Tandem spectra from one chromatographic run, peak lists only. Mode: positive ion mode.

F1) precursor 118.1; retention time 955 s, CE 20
mass,Abund
118.1,100

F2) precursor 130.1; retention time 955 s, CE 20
mass,Abund
84.1,100

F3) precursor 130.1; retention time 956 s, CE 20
mass,Abund
84.1,100
130.1,53

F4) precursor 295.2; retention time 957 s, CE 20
mass,Abund
70.1,77
84.1,30
116.1,48
130.1,46
147.1,100
259.1,25
277.1,30
295.2,50

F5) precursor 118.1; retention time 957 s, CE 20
mass,Abund
118.1,100

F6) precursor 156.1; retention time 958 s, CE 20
mass,Abund
82.1,17
83.1,19
93.0,14
99.0,12
110.1,100
156.1,13

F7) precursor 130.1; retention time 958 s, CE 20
mass,Abund
84.1,100
130.1,20

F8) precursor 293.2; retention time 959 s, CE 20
mass,Abund
70.1,6
84.1,20
116.1,7
130.1,49
147.1,100
148.1,5
277.1,5

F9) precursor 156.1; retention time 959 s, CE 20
mass,Abund
83.1,37
93.0,16
110.1,100

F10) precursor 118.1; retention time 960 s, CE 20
mass,Abund
118.1,100

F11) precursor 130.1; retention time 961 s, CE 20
mass,Abund
84.1,100
85.1,5
130.1,15

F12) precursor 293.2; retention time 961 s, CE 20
mass,Abund
84.1,24
130.1,44
147.1,100
148.1,8

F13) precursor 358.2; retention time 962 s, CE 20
mass,Abund
212.1,100

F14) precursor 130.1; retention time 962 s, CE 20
mass,Abund
84.1,100
85.1,7
130.1,19

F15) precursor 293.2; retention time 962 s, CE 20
mass,Abund
84.1,26
130.1,43
147.1,100
148.1,6

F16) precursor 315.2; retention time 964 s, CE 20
mass,Abund
169.1,100

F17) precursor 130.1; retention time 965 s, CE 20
mass,Abund
84.1,100
85.1,4
130.1,21

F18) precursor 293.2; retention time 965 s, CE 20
mass,Abund
84.1,25
130.1,41
147.1,100
148.1,7

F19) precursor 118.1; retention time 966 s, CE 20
mass,Abund
118.1,100

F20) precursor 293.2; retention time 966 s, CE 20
mass,Abund
84.1,22
130.1,40
147.1,100
148.1,7

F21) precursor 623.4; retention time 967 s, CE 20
mass,Abund
147.1,70
331.2,100
477.3,100

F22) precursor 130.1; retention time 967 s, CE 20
mass,Abund
84.1,100
85.1,6
130.1,16

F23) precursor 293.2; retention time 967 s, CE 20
mass,Abund
84.1,26
130.1,43
131.1,3
147.1,100
148.1,7

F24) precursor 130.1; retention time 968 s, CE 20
mass,Abund
84.1,100
85.1,7
130.1,18

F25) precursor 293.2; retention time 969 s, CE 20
mass,Abund
84.1,24
130.1,45
147.1,100
148.1,6

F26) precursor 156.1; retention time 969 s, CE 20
mass,Abund
83.1,22
110.1,100

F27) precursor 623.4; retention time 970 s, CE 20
mass,Abund
147.1,82
331.2,100
477.3,93

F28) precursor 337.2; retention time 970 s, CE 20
mass,Abund
191.1,69
337.2,100

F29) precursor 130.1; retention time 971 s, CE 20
mass,Abund
84.1,100
85.1,7
130.1,17

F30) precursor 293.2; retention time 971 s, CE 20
mass,Abund
84.1,23
130.1,42
147.1,100
148.1,7

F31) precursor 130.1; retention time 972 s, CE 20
mass,Abund
84.1,100
85.1,7
130.1,20

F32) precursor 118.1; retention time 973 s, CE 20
mass,Abund
118.1,100

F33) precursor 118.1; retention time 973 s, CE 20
mass,Abund
118.1,100

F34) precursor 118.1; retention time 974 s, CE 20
mass,Abund
118.1,100

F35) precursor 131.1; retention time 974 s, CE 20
mass,Abund
70.1,3
84.1,100
85.1,6

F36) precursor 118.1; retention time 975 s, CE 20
mass,Abund
118.1,100

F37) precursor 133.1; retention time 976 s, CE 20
mass,Abund
70.1,100
85.1,86
116.1,45

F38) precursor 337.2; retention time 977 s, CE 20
mass,Abund
70.1,29
337.2,100

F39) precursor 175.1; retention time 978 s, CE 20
mass,Abund
70.1,100

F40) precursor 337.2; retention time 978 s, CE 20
mass,Abund
337.2,100

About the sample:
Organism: Homo sapiens
Instrument: Bruker Impact II QqTOF
Preparation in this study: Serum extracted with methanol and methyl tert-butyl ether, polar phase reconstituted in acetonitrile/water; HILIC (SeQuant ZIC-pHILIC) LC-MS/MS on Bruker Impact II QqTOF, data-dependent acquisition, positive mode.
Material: serum
Method: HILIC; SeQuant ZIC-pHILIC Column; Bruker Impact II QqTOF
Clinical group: compensated NAFLD-related cirrhosis
Run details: chromatography: HILIC; SeQuant ZIC-pHILIC Column
Project: Cirrhosis-related metabolomics study
Accession: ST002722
